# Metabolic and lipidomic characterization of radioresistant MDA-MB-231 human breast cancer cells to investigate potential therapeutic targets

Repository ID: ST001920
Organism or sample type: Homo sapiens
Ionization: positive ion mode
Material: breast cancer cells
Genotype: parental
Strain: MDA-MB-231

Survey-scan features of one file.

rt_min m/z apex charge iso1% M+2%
1.17 806.6 1.6e4 1 77 -
1.17 614.1 1.6e4 - - -
1.17 782.6 3.0e4 - - -
1.17 706.5 2.4e4 - - -
1.17 577.0 2.2e4 - - -
1.17 623.1 2.1e4 - - -
1.17 770.5 1.6e4 - - -
1.17 632.9 1.5e4 - - -
1.17 769.5 1.5e4 - - -
1.17 508.9 2.1e4 - - -
1.17 763.3 2.0e4 - - -
1.17 730.5 1.8e4 - - -
1.17 616.9 1.8e4 - - -
1.17 958.0 1.5e4 - - -
1.17 832.7 2.4e4 - - -
1.17 832.6 2.0e4 - - -
1.17 833.4 1.9e4 - - -
1.17 590.7 1.8e4 - - -
1.18 593.1 3.0e4 - - -
1.18 815.0 2.2e4 - - -
1.18 1168.3 2.1e4 - - -
1.18 832.1 2.0e4 - - -
1.18 1097.0 1.9e4 - - -
1.18 641.2 1.7e4 - - -
1.18 944.1 1.6e4 - - -
1.18 986.2 1.5e4 - - -
1.18 578.0 2.5e4 - - -
1.18 817.6 2.2e4 - - -
1.18 1055.9 2.0e4 - - -
1.18 1037.1 1.9e4 - - -
1.18 798.9 1.7e4 - - -
1.18 630.2 1.7e4 - - -
1.18 613.1 2.0e4 - - -
1.18 772.5 1.9e4 1 70 -
1.18 832.1 1.8e4 - - -
1.18 797.8 1.6e4 - - -
1.18 576.9 2.4e4 - - -
1.18 615.1 2.4e4 - - -
1.18 732.0 2.3e4 - - -
1.18 808.6 2.2e4 - - -
1.18 1014.2 2.1e4 - - -
1.18 1071.9 1.5e4 - - -
1.18 795.3 1.5e4 - - -
1.18 537.4 1.4e4 - - -
1.18 631.0 1.5e4 - - -
1.18 791.5 1.5e4 - - -
1.19 703.4 2.3e4 - - -
1.19 599.8 1.7e4 - - -
1.19 945.0 1.5e4 - - -
1.19 591.9 1.4e4 - - -
1.19 813.7 1.4e4 - - -
1.19 721.4 2.3e4 - - -
1.19 532.2 2.1e4 1 48 -
1.19 1038.8 1.7e4 - - -
1.19 1055.3 1.6e4 - - -
1.19 987.5 1.6e4 - - -
1.19 617.6 1.5e4 - - -
1.19 1044.0 1.4e4 - - -
1.19 759.0 3.1e4 - - -
1.19 640.9 1.6e4 - - -
1.19 806.3 1.6e4 - - -
1.19 627.8 1.6e4 - - -
1.19 811.5 1.6e4 - - -
1.19 965.8 1.6e4 - - -
1.19 812.8 1.6e4 - - -
1.19 813.2 1.5e4 - - -
1.19 820.7 2.6e4 - - -
1.19 834.4 2.0e4 - - -
1.19 615.2 1.8e4 - - -
1.19 811.1 1.5e4 - - -
1.19 707.5 1.4e4 - - -
1.19 747.6 1.8e4 - - -
1.19 756.6 1.8e4 - - -
1.19 733.9 1.7e4 - - -
1.19 777.0 1.5e4 - - -
1.20 762.1 2.6e4 - - -
1.20 831.6 2.0e4 - - -
1.20 616.9 1.8e4 - - -
1.20 686.1 1.8e4 - - -
1.20 793.5 1.7e4 - - -
1.20 593.5 1.7e4 - - -
1.20 809.4 2.3e4 - - -
1.20 564.2 2.0e4 - - -
1.20 808.7 1.8e4 - - -
1.20 677.1 1.7e4 - - -
1.20 763.5 1.6e4 - - -
1.20 642.7 1.4e4 - - -
1.20 822.8 2.1e4 - - -
1.20 824.7 2.0e4 - - -
1.20 730.5 1.7e4 1 61 -
1.20 1014.3 2.7e4 - - -
1.20 1035.9 1.8e4 - - -
1.20 668.0 1.6e4 - - -
1.20 706.2 1.6e4 - - -
1.20 768.9 1.5e4 - - -
1.20 823.4 1.4e4 - - -
1.20 608.3 2.7e4 - - -
1.20 774.9 2.4e4 - - -
1.20 810.7 1.7e4 - - -
1.20 642.3 1.7e4 - - -
1.20 1169.2 1.5e4 - - -
1.21 1009.3 2.9e4 - - -
1.21 759.3 2.9e4 - - -
1.21 815.5 2.3e4 - - -
1.21 590.8 2.0e4 - - -
1.21 817.2 2.8e4 - - -
1.21 562.7 1.7e4 - - -
1.21 706.8 1.7e4 - - -
1.21 806.7 1.5e4 - - -
1.21 796.6 2.1e4 - - -
1.21 640.4 1.5e4 - - -
1.21 592.2 2.2e4 - - -
1.21 816.1 1.9e4 - - -
1.21 748.6 1.8e4 - - -
1.21 794.9 1.6e4 - - -
1.21 523.5 1.4e4 - - -
1.21 836.9 1.4e4 - - -
1.22 576.6 2.8e4 - - -
1.22 612.9 1.9e4 - - -
1.22 719.9 1.9e4 - - -
1.22 1072.2 1.7e4 - - -
1.22 615.3 1.6e4 - - -
1.22 842.9 1.5e4 - - -
1.22 1041.8 1.4e4 1 102 -
1.22 1013.9 2.4e4 - - -
1.22 825.9 1.8e4 - - -
1.22 776.2 1.8e4 - - -
1.22 805.6 1.6e4 - - -
1.22 895.0 1.5e4 - - -
1.22 828.2 1.4e4 - - -
1.22 817.7 2.4e4 - - -
1.22 783.6 2.4e4 - - -
1.22 832.4 2.0e4 - - -
1.22 792.7 1.9e4 - - -
1.22 825.2 1.8e4 - - -
1.22 750.5 1.7e4 - - -
1.22 1039.0 1.5e4 - - -
1.22 1037.4 1.5e4 - - -
1.22 795.4 1.4e4 - - -
1.22 676.1 1.9e4 - - -
1.22 707.5 1.8e4 - - -
1.22 1033.3 1.8e4 1 78 -
1.22 895.4 1.8e4 - - -
1.22 776.7 1.5e4 - - -
1.22 1054.4 1.5e4 - - -
1.22 985.7 1.4e4 - - -
1.22 790.1 2.4e4 - - -
1.22 734.1 1.7e4 - - -
1.22 537.2 1.6e4 - - -
1.23 823.0 2.2e4 - - -
1.23 774.4 2.1e4 - - -
1.23 623.1 1.9e4 - - -
1.23 600.8 1.8e4 - - -
1.23 754.6 1.7e4 - - -
1.23 590.3 1.5e4 - - -
1.23 1028.5 1.5e4 1 69 -
1.23 812.7 1.4e4 - - -
1.23 782.6 2.9e4 - - -
1.23 762.4 2.7e4 1 51 -
1.23 585.0 2.3e4 - - -
1.23 508.6 2.2e4 - - -
1.23 1037.0 1.8e4 - - -
1.23 986.4 1.8e4 - - -
1.23 591.9 1.4e4 - - -
1.23 1009.6 2.7e4 - - -
1.23 704.7 2.0e4 - - -
1.23 621.8 1.4e4 - - -
1.23 799.3 2.0e4 - - -
1.23 640.2 1.8e4 - - -
1.23 792.5 1.6e4 - - -
1.23 1071.8 1.5e4 - - -
1.23 625.3 2.5e4 - - -
1.23 703.5 2.0e4 - - -
1.23 895.6 2.0e4 - - -
1.23 629.0 1.4e4 - - -
1.24 746.7 2.8e4 1 59 -
1.24 610.1 2.7e4 - - -
1.24 794.5 2.0e4 - - -
1.24 776.0 1.9e4 - - -
1.24 840.5 1.6e4 1 64 -
1.24 522.7 1.5e4 - - -
1.24 706.8 1.5e4 - - -
1.24 1034.4 1.5e4 - - -
1.24 592.7 3.1e4 - - -
1.24 594.0 2.1e4 - - -
1.24 1008.7 1.8e4 - - -
1.24 766.5 1.7e4 - - -
1.24 808.5 2.0e4 - - -
1.24 987.3 1.8e4 - - -
1.24 721.3 1.8e4 - - -
1.24 812.5 1.6e4 - - -
1.24 768.5 2.5e4 1 71 -
1.24 686.8 1.6e4 - - -
1.24 670.7 1.5e4 - - -
1.24 522.5 1.4e4 - - -
1.24 612.0 2.5e4 - - -
1.24 762.8 2.2e4 - - -
1.24 985.4 2.2e4 - - -
1.24 810.2 1.9e4 - - -
1.24 721.4 1.8e4 - - -
1.24 769.5 1.8e4 - - -
1.24 831.2 1.6e4 - - -
1.24 790.7 1.5e4 - - -
1.24 646.9 1.5e4 - - -
1.25 944.0 2.2e4 1 48 -
1.25 1041.3 2.1e4 - - -
1.25 504.6 1.7e4 - - -
1.25 597.0 1.6e4 - - -
1.25 778.4 1.5e4 - - -
1.25 703.7 1.5e4 - - -
1.25 689.8 1.5e4 - - -
1.25 750.4 1.5e4 - - -
1.25 508.6 2.0e4 - - -
1.25 532.2 1.7e4 - - -
1.25 797.8 1.7e4 - - -
1.25 577.9 2.8e4 - - -
1.25 748.3 2.1e4 - - -
1.25 835.0 1.8e4 - - -
1.25 821.4 1.6e4 - - -
1.25 818.1 2.9e4 - - -
1.25 799.1 2.0e4 - - -
1.25 641.1 1.8e4 - - -
1.25 806.7 1.7e4 - - -
1.25 772.7 1.7e4 - - -
1.25 642.2 1.5e4 - - -
1.25 626.9 2.5e4 1 63 -
1.25 806.4 2.3e4 - - -
1.25 537.3 1.8e4 - - -
1.25 599.1 1.4e4 - - -
1.26 608.8 3.1e4 - - -
1.26 791.3 2.0e4 - - -
1.26 591.4 1.9e4 - - -
1.26 815.7 1.9e4 - - -
1.26 823.5 1.8e4 - - -
1.26 613.3 1.7e4 - - -
1.26 798.7 1.7e4 - - -
1.26 809.0 1.6e4 - - -
1.26 774.0 1.6e4 - - -
1.26 805.0 2.6e4 - - -
1.26 815.2 2.2e4 - - -
1.26 615.0 2.0e4 - - -
1.26 758.0 1.9e4 - - -
1.26 744.5 1.6e4 - - -
1.26 537.0 1.4e4 - - -
1.26 817.2 2.7e4 - - -
1.26 820.5 2.4e4 - - -
1.26 624.8 2.2e4 - - -
1.26 706.5 2.0e4 - - -
1.26 706.5 1.9e4 - - -
1.26 582.9 1.7e4 - - -
1.26 623.0 1.6e4 - - -
1.26 641.4 1.9e4 - - -
1.26 579.9 1.6e4 - - -
1.26 811.5 1.6e4 - - -
1.26 687.3 1.4e4 - - -
1.26 811.6 1.4e4 - - -
1.26 611.6 2.6e4 - - -
1.26 600.8 2.2e4 - - -
1.27 759.4 2.5e4 - - -
1.27 685.1 1.9e4 - - -
1.27 627.4 1.8e4 - - -
1.27 579.7 1.8e4 - - -
1.27 820.0 3.0e4 - - -
1.27 812.2 1.8e4 - - -
1.27 780.5 1.6e4 - - -
1.27 1072.8 1.5e4 - - -
1.27 707.7 1.5e4 - - -
1.27 1042.4 2.0e4 - - -
1.27 790.8 1.7e4 - - -
1.27 834.2 2.5e4 1 56 -
1.27 624.6 2.3e4 - - -
1.27 580.0 2.0e4 - - -
1.27 817.9 1.9e4 - - -
1.27 826.2 1.6e4 - - -
1.28 719.8 2.3e4 - - -
1.28 613.4 1.6e4 - - -
1.28 1169.3 1.5e4 - - -
1.28 1039.7 1.5e4 - - -
1.28 836.3 1.4e4 - - -
1.28 895.8 2.2e4 - - -
1.28 564.2 2.2e4 - - -
1.28 1008.6 2.1e4 - - -
1.28 614.2 1.7e4 - - -
1.28 749.5 1.5e4 - - -
1.28 1040.0 1.5e4 - - -
1.28 759.8 2.9e4 - - -
1.28 596.1 2.4e4 - - -
1.28 795.4 2.4e4 - - -
1.28 684.1 2.1e4 - - -
1.28 508.6 2.1e4 - - -
1.28 564.4 2.1e4 - - -
1.28 630.8 1.7e4 - - -
1.28 776.6 1.6e4 - - -
1.28 797.4 1.6e4 - - -
1.28 609.1 3.0e4 - - -
1.28 718.5 2.5e4 - - -
1.28 810.6 2.3e4 - - -
1.28 595.8 2.2e4 - - -
1.28 798.5 1.8e4 - - -
1.28 677.0 1.6e4 - - -
1.28 690.2 1.6e4 - - -
1.28 678.0 1.5e4 - - -
1.28 808.6 2.6e4 1 62 -
1.28 759.4 2.3e4 - - -
1.28 808.4 2.2e4 1 72 -
1.28 721.4 2.1e4 1 52 -
1.28 814.6 2.1e4 - - -
1.28 747.4 1.9e4 - - -
1.28 766.4 1.8e4 - - -
1.28 843.0 1.8e4 - - -
1.28 770.5 1.7e4 - - -
1.29 774.8 2.4e4 - - -
1.29 834.7 1.9e4 - - -
1.29 624.4 1.8e4 - - -
1.29 630.7 1.5e4 - - -
1.29 580.8 1.5e4 - - -
1.29 577.0 2.3e4 - - -
1.29 706.5 2.1e4 - - -
1.29 792.5 2.0e4 1 60 -
1.29 986.5 1.9e4 - - -
1.29 746.2 1.8e4 - - -
1.29 617.0 1.7e4 - - -
1.29 719.5 1.6e4 - - -
1.29 1115.7 1.5e4 - - -
1.29 800.0 2.7e4 - - -
1.29 579.1 2.6e4 - - -
1.29 747.4 2.0e4 - - -
1.29 642.1 1.7e4 - - -
1.29 1044.4 1.6e4 - - -
1.29 809.1 1.6e4 - - -
1.29 639.9 1.4e4 - - -
1.29 592.7 2.9e4 - - -
1.29 504.5 1.7e4 - - -
1.29 581.4 1.7e4 - - -
1.29 806.1 1.6e4 - - -
1.29 615.9 1.4e4 - - -
1.29 718.6 2.2e4 - - -
1.29 577.9 2.2e4 - - -
1.29 833.2 2.1e4 - - -
1.29 986.3 1.8e4 - - -
1.29 744.5 1.6e4 - - -
1.29 1036.7 1.6e4 - - -
1.30 720.4 3.1e4 - - -
1.30 609.8 3.1e4 - - -
1.30 1058.8 2.1e4 - - -
1.30 612.2 2.0e4 - - -
1.30 577.5 1.9e4 - - -
1.30 591.1 1.7e4 - - -
1.30 685.0 1.6e4 - - -
1.30 811.0 1.5e4 - - -
1.30 791.6 1.4e4 - - -
1.30 532.2 2.2e4 - - -
1.30 796.1 1.7e4 - - -
1.30 735.6 1.7e4 - - -
1.30 1097.9 1.5e4 - - -
1.30 758.1 2.5e4 - - -
1.30 684.0 1.9e4 - - -
1.30 1036.3 1.8e4 - - -
1.30 575.4 1.6e4 - - -
1.30 1032.5 1.6e4 - - -
1.30 625.7 1.6e4 - - -
1.30 598.7 1.6e4 - - -
1.30 1038.2 1.5e4 1 86 -
1.30 576.7 2.6e4 - - -
1.30 834.3 2.0e4 - - -
1.30 840.5 1.7e4 - - -
1.30 752.3 1.7e4 - - -
1.30 623.7 1.5e4 - - -
1.30 1056.0 1.5e4 - - -
1.30 816.9 2.5e4 1 74 -
1.30 612.5 2.2e4 - - -
1.30 582.4 1.7e4 - - -
1.30 645.1 1.7e4 - - -
1.30 707.6 1.7e4 - - -
1.30 599.1 1.6e4 - - -
1.30 522.3 1.5e4 - - -
1.31 782.5 2.7e4 - - -
1.31 748.5 2.1e4 - - -
1.31 796.5 2.0e4 - - -
1.31 671.1 1.9e4 - - -
1.31 607.0 1.7e4 - - -
1.31 944.1 1.6e4 - - -
1.31 850.4 1.6e4 - - -
1.31 719.3 1.5e4 - - -
1.31 615.2 2.2e4 - - -
1.31 733.2 2.0e4 - - -
1.31 775.6 1.7e4 - - -
1.31 824.2 1.5e4 - - -
1.31 985.3 2.0e4 - - -
1.31 792.9 1.6e4 - - -
1.31 983.4 1.4e4 1 81 -
1.31 816.9 3.0e4 - - -
1.31 610.1 2.9e4 - - -
1.31 577.7 2.5e4 - - -
1.31 721.4 1.9e4 - - -
1.31 809.4 1.8e4 - - -
1.31 792.4 1.7e4 - - -
1.31 640.6 1.5e4 - - -
1.31 1098.8 1.5e4 - - -
1.31 768.5 2.6e4 - - -
